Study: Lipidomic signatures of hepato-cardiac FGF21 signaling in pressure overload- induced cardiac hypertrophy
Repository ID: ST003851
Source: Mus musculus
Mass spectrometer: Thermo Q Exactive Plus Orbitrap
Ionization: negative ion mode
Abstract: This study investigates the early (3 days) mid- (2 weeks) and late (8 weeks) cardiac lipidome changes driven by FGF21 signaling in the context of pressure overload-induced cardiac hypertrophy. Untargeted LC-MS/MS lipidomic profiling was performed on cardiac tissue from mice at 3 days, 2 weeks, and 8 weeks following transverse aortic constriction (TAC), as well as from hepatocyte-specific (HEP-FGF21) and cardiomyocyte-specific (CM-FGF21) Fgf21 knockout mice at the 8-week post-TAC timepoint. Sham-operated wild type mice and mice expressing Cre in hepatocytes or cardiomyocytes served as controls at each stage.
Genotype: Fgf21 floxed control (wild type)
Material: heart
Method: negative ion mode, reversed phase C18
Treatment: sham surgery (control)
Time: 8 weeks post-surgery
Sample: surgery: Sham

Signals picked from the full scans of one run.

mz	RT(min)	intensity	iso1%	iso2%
541.050	6.50	7.4e4	-	-
627.028	6.50	7.1e4	-	-
609.038	6.50	6.6e4	-	-
549.038	6.50	6.6e4	-	-
936.455	6.52	2.9e5	-	-
772.529	6.52	2.9e5	65	-
178.858	6.52	2.7e5	-	-
746.614	6.52	2.0e5	-	-
176.858	6.52	1.3e5	-	-
463.023	6.52	9.8e4	-	-
381.020	6.52	9.6e4	-	-
336.856	6.52	8.8e4	-	-
595.022	6.52	8.0e4	-	-
659.035	6.52	8.0e4	-	-
231.931	6.52	7.6e4	-	-
258.901	6.52	7.3e4	-	-
509.044	6.52	7.2e4	-	-
281.249	6.52	7.2e4	-	-
505.012	6.52	7.1e4	-	-
245.004	6.52	6.4e4	-	-
297.147	6.52	6.3e4	-	-
615.046	6.52	6.0e4	-	-
904.444	6.53	2.6e5	74	-
924.400	6.53	2.3e5	-	-
731.623	6.53	1.0e5	-	-
593.043	6.53	1.0e5	-	-
299.016	6.53	9.9e4	-	-
643.041	6.53	8.1e4	-	-
710.651	6.53	7.5e4	-	-
457.032	6.53	7.4e4	-	-
641.045	6.53	7.4e4	-	-
623.054	6.53	7.0e4	-	-
505.033	6.53	6.9e4	-	-
331.003	6.53	6.4e4	-	-
605.026	6.53	6.2e4	-	-
725.044	6.53	6.2e4	-	-
329.005	6.53	5.9e4	-	-
661.069	6.53	5.9e4	-	-
249.015	6.53	5.9e4	-	-
172.889	6.53	5.8e4	-	-
925.399	6.55	3.1e5	-	-
922.400	6.55	2.4e5	-	-
744.564	6.55	1.0e5	-	-
455.015	6.55	8.3e4	-	-
661.032	6.55	7.1e4	-	-
537.018	6.55	7.0e4	-	-
327.233	6.55	6.8e4	-	-
621.038	6.55	6.4e4	-	-
633.037	6.55	6.1e4	-	-
919.400	6.57	1.6e5	-	-
619.041	6.57	7.3e4	-	-
923.399	6.58	2.8e5	-	-
561.037	6.58	9.6e4	-	-
212.997	6.58	8.5e4	-	-
746.615	6.59	2.5e5	-	-
926.402	6.59	1.2e5	-	-
174.955	6.59	1.2e5	-	-
214.993	6.59	9.6e4	-	-
225.124	6.59	9.2e4	-	-
297.017	6.59	6.8e4	-	-
363.029	6.59	6.2e4	-	-
427.021	6.59	5.8e4	-	-
774.545	6.60	3.0e5	51	-
743.543	6.60	2.5e5	25	-
916.539	6.60	2.1e5	57	-
948.543	6.60	1.3e5	64	-
824.538	6.60	1.0e5	-	-
259.001	6.60	1.0e5	-	-
775.532	6.60	8.8e4	-	-
197.002	6.60	8.8e4	-	-
321.018	6.60	8.6e4	-	-
315.007	6.60	8.3e4	-	-
507.028	6.60	7.9e4	-	-
756.519	6.60	7.3e4	-	-
307.002	6.60	7.2e4	-	-
449.007	6.60	6.5e4	-	-
928.406	6.60	5.9e4	-	-
481.029	6.60	5.9e4	-	-
819.553	6.62	1.8e5	50	-
950.492	6.62	1.2e5	-	-
870.547	6.62	1.2e5	43	-
983.496	6.62	1.0e5	-	-
679.059	6.62	6.1e4	-	-
597.055	6.62	5.9e4	-	-
951.491	6.63	2.2e5	55	-
763.604	6.63	1.1e5	-	-
533.043	6.63	8.1e4	-	-
551.033	6.63	7.4e4	-	-
519.027	6.63	7.2e4	-	-
982.497	6.63	6.9e4	-	-
563.016	6.63	6.9e4	-	-
301.012	6.63	6.6e4	-	-
253.119	6.63	6.4e4	-	-
429.037	6.65	6.9e4	-	-
202.993	6.65	6.7e4	-	-
397.031	6.65	5.8e4	-	-
447.028	6.66	8.8e4	-	-
793.536	6.66	7.8e4	-	-
984.498	6.66	7.4e4	-	-
281.005	6.66	6.3e4	-	-
198.941	6.67	3.6e5	-	-
742.526	6.67	1.0e5	-	-
160.973	6.67	7.5e4	-	-
231.005	6.67	6.9e4	-	-
647.053	6.67	6.1e4	-	-
449.043	6.67	6.1e4	-	-
751.544	6.67	6.0e4	-	-
206.942	6.69	2.1e5	-	-
236.930	6.69	1.3e5	-	-
323.014	6.69	1.2e5	-	-
341.004	6.69	1.0e5	-	-
351.009	6.69	9.7e4	-	-
235.000	6.69	6.8e4	-	-
395.016	6.69	5.8e4	-	-
868.535	6.70	1.5e5	59	-
742.632	6.70	1.2e5	42	-
156.980	6.70	1.0e5	-	-
241.010	6.70	9.7e4	-	-
209.003	6.70	7.3e4	-	-
235.108	6.70	7.1e4	-	-
194.988	6.70	6.6e4	-	-
619.021	6.70	6.4e4	-	-
269.131	6.70	6.2e4	-	-
293.176	6.70	6.0e4	-	-
233.930	6.71	9.8e4	-	-
696.498	6.71	8.9e4	-	-
204.989	6.71	7.9e4	-	-
845.599	6.71	6.3e4	-	-
515.015	6.71	6.2e4	-	-
599.035	6.71	6.0e4	-	-
158.892	6.72	3.1e5	-	-
708.498	6.72	1.3e5	49	-
607.059	6.72	6.1e4	-	-
161.893	6.74	3.5e5	-	-
180.988	6.74	7.8e4	-	-
289.012	6.74	5.8e4	-	-
839.619	6.75	1.4e5	-	-
230.931	6.75	9.4e4	-	-
319.002	6.75	8.2e4	-	-
219.113	6.76	9.9e4	-	-
219.004	6.76	6.9e4	-	-
164.996	6.76	5.9e4	-	-
623.034	6.76	5.8e4	-	-
229.009	6.77	9.6e4	-	-
176.886	6.77	8.3e4	-	-
822.567	6.77	8.0e4	-	-
212.997	6.77	7.9e4	-	-
978.554	6.77	7.7e4	-	-
823.625	6.77	7.2e4	-	-
341.858	6.77	7.1e4	-	-
245.004	6.77	6.6e4	-	-
881.567	6.77	5.8e4	-	-
768.556	6.78	1.4e5	-	-
948.471	6.78	1.1e5	63	-
233.004	6.78	9.6e4	-	-
230.988	6.78	9.4e4	-	-
415.021	6.78	7.4e4	-	-
154.991	6.78	7.1e4	-	-
509.024	6.78	7.0e4	-	-
293.180	6.78	5.9e4	-	-
159.055	6.78	5.8e4	-	-
391.002	6.78	5.7e4	-	-
887.437	6.79	1.9e5	-	-
942.554	6.79	1.0e5	64	-
192.988	6.79	1.0e5	-	-
273.017	6.79	8.5e4	-	-
333.018	6.79	7.0e4	-	-
978.507	6.79	6.8e4	-	-
423.008	6.79	6.8e4	-	-
523.040	6.79	5.9e4	-	-
838.434	6.81	1.9e5	58	-
845.567	6.81	1.1e5	57	-
1013.507	6.81	8.9e4	52	-
976.507	6.81	7.5e4	-	-
886.440	6.81	6.3e4	-	-
180.991	6.81	6.0e4	-	-
832.589	6.82	7.8e4	-	-
769.559	6.82	6.9e4	-	-
1012.508	6.82	5.8e4	-	-
977.506	6.83	1.2e5	-	-
308.998	6.83	5.8e4	-	-
164.888	6.84	1.2e5	-	-
355.020	6.84	1.1e5	-	-
337.030	6.84	7.6e4	-	-
874.561	6.84	5.7e4	-	-
373.011	6.85	1.0e5	-	-
541.031	6.85	6.0e4	-	-
163.888	6.87	6.3e4	-	-
315.008	6.87	6.1e4	-	-
226.994	6.88	9.5e4	-	-
455.014	6.88	6.0e4	-	-
904.608	6.88	5.8e4	-	-
383.016	6.89	1.0e5	-	-
819.537	6.89	6.8e4	-	-
890.593	6.90	2.8e5	56	17
291.007	6.90	1.1e5	-	-
161.888	6.90	8.5e4	-	-
172.889	6.90	7.6e4	-	-
342.855	6.90	7.4e4	-	-
543.046	6.90	6.8e4	-	-
734.514	6.90	6.4e4	-	-
300.992	6.90	6.2e4	-	-
403.021	6.90	6.0e4	-	-
986.513	6.92	9.2e4	-	-
166.086	6.92	7.4e4	-	-
356.999	6.92	7.0e4	-	-
305.023	6.92	6.9e4	-	-
180.972	6.92	6.8e4	-	-
793.559	6.92	6.3e4	-	-
758.514	6.92	6.1e4	-	-
776.561	6.93	1.1e5	-	-
205.009	6.93	5.9e4	-	-
950.560	6.94	8.6e4	93	-
984.513	6.94	7.2e4	-	-
203.940	6.96	2.1e5	-	-
985.512	6.96	1.3e5	-	-
262.995	6.96	7.6e4	-	-
844.535	6.96	6.4e4	-	-
176.997	6.96	6.2e4	-	-
914.456	6.97	1.4e5	-	-
230.988	6.97	7.8e4	-	-
742.541	6.97	7.3e4	-	-
156.065	6.97	7.0e4	-	-
777.564	6.97	6.4e4	-	-
437.023	6.98	6.4e4	-	-
573.037	6.98	6.1e4	-	-
401.006	6.99	7.0e4	-	-
212.910	6.99	6.3e4	-	-
207.004	6.99	6.1e4	-	-
840.577	7.00	1.8e5	58	-
176.071	7.00	6.6e4	-	-
487.020	7.00	6.6e4	-	-
367.004	7.00	6.5e4	-	-
913.454	7.02	2.5e5	-	-
864.450	7.02	2.4e5	58	-
325.181	7.02	1.4e5	-	-
912.456	7.02	1.1e5	-	-
832.513	7.02	9.0e4	-	-
243.899	7.02	8.3e4	-	-
176.857	7.02	8.0e4	-	-
235.145	7.02	6.6e4	-	-
216.853	7.02	6.5e4	-	-
915.458	7.02	6.4e4	-	-
242.906	7.03	2.5e5	-	-
178.858	7.03	1.6e5	-	-
251.140	7.03	6.2e4	-	-
911.567	7.04	8.7e4	50	-
782.535	7.04	7.7e4	-	-
501.036	7.04	7.6e4	-	-
339.008	7.04	7.5e4	-	-
245.004	7.04	6.7e4	-	-
210.847	7.06	1.1e5	-	-
369.000	7.06	7.2e4	-	-
243.906	7.06	6.9e4	-	-
942.405	7.06	6.3e4	-	-
787.598	7.07	1.8e5	41	-
762.601	7.08	2.2e5	-	-
731.488	7.08	1.6e5	53	-
332.856	7.10	7.1e4	-	-
593.044	7.10	6.7e4	-	-
367.020	7.10	6.7e4	-	-
513.019	7.10	6.2e4	-	-
896.444	7.13	3.1e5	39	-
726.646	7.13	1.6e5	-	-
481.333	7.13	9.7e4	-	-
293.179	7.13	7.0e4	-	-
760.529	7.13	5.8e4	-	-
814.434	7.14	2.9e5	42	-
814.501	7.15	2.5e5	51	-
792.546	7.15	2.3e5	-	-
209.849	7.15	2.0e5	-	-
1462.028	7.15	2.0e5	91	54
181.856	7.15	1.1e5	-	-
474.286	7.15	8.6e4	-	-
171.019	7.15	7.2e4	-	-
495.029	7.15	6.7e4	-	-
890.465	7.15	6.4e4	-	-
423.008	7.17	7.6e4	-	-
265.148	7.18	2.1e5	-	-
730.619	7.18	2.1e5	-	-
791.564	7.18	1.8e5	-	-
813.575	7.18	9.7e4	-	-
745.845	7.18	8.1e4	-	-
211.846	7.18	7.9e4	-	-
701.584	7.18	7.6e4	-	-
381.020	7.18	7.0e4	-	-
317.007	7.18	6.6e4	-	-
747.184	7.18	6.5e4	-	-
673.051	7.18	6.1e4	-	-
327.233	7.20	1.0e5	-	-
568.495	7.20	8.3e4	-	-
309.174	7.20	8.1e4	-	-
463.022	7.20	7.8e4	-	-
187.097	7.20	6.0e4	-	-
835.570	7.21	1.1e5	-	-
285.000	7.21	7.3e4	-	-
431.016	7.21	6.5e4	-	-
505.012	7.21	6.4e4	-	-
894.444	7.22	3.3e5	-	-
599.034	7.22	8.5e4	-	-
579.028	7.22	6.1e4	-	-
894.566	7.24	1.6e5	74	-
840.622	7.24	1.1e5	-	-
527.035	7.24	6.3e4	-	-
899.566	7.26	3.5e5	58	-
235.145	7.26	6.9e4	-	-
293.179	7.26	6.6e4	-	-
248.826	7.27	2.1e5	-	-
781.503	7.27	1.6e5	36	-
925.453	7.27	1.5e5	58	-
208.848	7.27	1.1e5	-	-
353.201	7.27	7.0e4	-	-
743.595	7.27	5.9e4	-	-
327.181	7.29	7.7e4	-	-
545.025	7.29	7.5e4	-	-
600.521	7.29	7.3e4	-	-
201.879	7.30	1.3e5	-	-
747.617	7.30	1.0e5	-	-
193.926	7.30	9.0e4	-	-
179.859	7.31	2.7e5	-	-
211.849	7.31	1.7e5	-	-
954.404	7.31	1.4e5	-	-
214.851	7.31	1.4e5	-	-
180.855	7.31	1.4e5	-	-
341.004	7.31	8.5e4	-	-
839.591	7.31	8.4e4	-	-
924.471	7.31	8.0e4	-	-
206.878	7.31	6.8e4	-	-
549.039	7.31	5.7e4	-	-
182.855	7.33	2.1e5	-	-
179.856	7.33	1.3e5	-	-
826.555	7.33	1.0e5	-	-
184.858	7.33	7.8e4	-	-
487.020	7.33	6.1e4	-	-
637.033	7.33	6.0e4	-	-
182.860	7.34	2.5e5	-	-
840.517	7.34	1.8e5	57	-
214.846	7.34	1.2e5	-	-
203.877	7.34	7.2e4	-	-
332.998	7.34	7.2e4	-	-
176.071	7.34	6.5e4	-	-
613.051	7.34	5.9e4	-	-
212.849	7.36	3.1e5	-	-
920.460	7.36	2.7e5	-	-
311.164	7.36	1.3e5	-	-
205.877	7.36	1.3e5	-	-
161.912	7.36	1.3e5	-	-
415.021	7.36	1.1e5	-	-
204.878	7.36	1.0e5	-	-
279.171	7.36	9.7e4	-	-
279.164	7.36	8.1e4	-	-
657.056	7.36	8.0e4	-	-
459.028	7.36	7.0e4	-	-
369.000	7.36	6.7e4	-	-
235.000	7.36	6.7e4	-	-
421.012	7.36	6.6e4	-	-
399.010	7.36	6.5e4	-	-
581.044	7.36	6.3e4	-	-
912.432	7.36	6.2e4	-	-
307.002	7.36	5.9e4	-	-
210.848	7.37	2.7e5	-	-
888.450	7.37	2.6e5	68	30
206.850	7.37	2.0e5	-	-
870.460	7.37	1.7e5	38	-
953.413	7.37	1.5e5	-	-
212.845	7.37	1.0e5	-	-
180.988	7.37	9.4e4	-	-
856.599	7.37	8.6e4	-	-
159.055	7.37	7.9e4	-	-
577.032	7.37	7.3e4	-	-
156.065	7.37	7.1e4	-	-
152.996	7.37	7.0e4	-	-
515.052	7.37	6.1e4	-	-
209.849	7.38	2.2e5	-	-
209.880	7.38	6.5e4	-	-
857.572	7.38	6.1e4	-	-
182.986	7.38	6.0e4	-	-
176.858	7.40	2.0e5	-	-
207.878	7.40	1.8e5	-	-
325.181	7.40	1.4e5	-	-
776.541	7.40	1.3e5	-	-
938.449	7.40	6.3e4	-	-
559.041	7.40	6.0e4	-	-
803.543	7.41	2.9e5	-	-
725.642	7.41	2.9e5	-	-
734.514	7.41	7.8e4	-	-
419.033	7.41	6.1e4	-	-
417.017	7.41	5.9e4	-	-
836.547	7.43	2.6e5	48	25
826.562	7.43	1.5e5	-	-
340.204	7.43	1.4e5	-	-
247.824	7.43	9.8e4	-	-
208.848	7.43	7.9e4	-	-
251.140	7.43	6.4e4	-	-
301.866	7.43	5.8e4	-	-
675.047	7.43	5.8e4	-	-
911.430	7.44	7.5e4	-	-
242.823	7.45	3.2e5	-	-
805.559	7.45	7.5e4	-	-
162.998	7.45	6.1e4	-	-
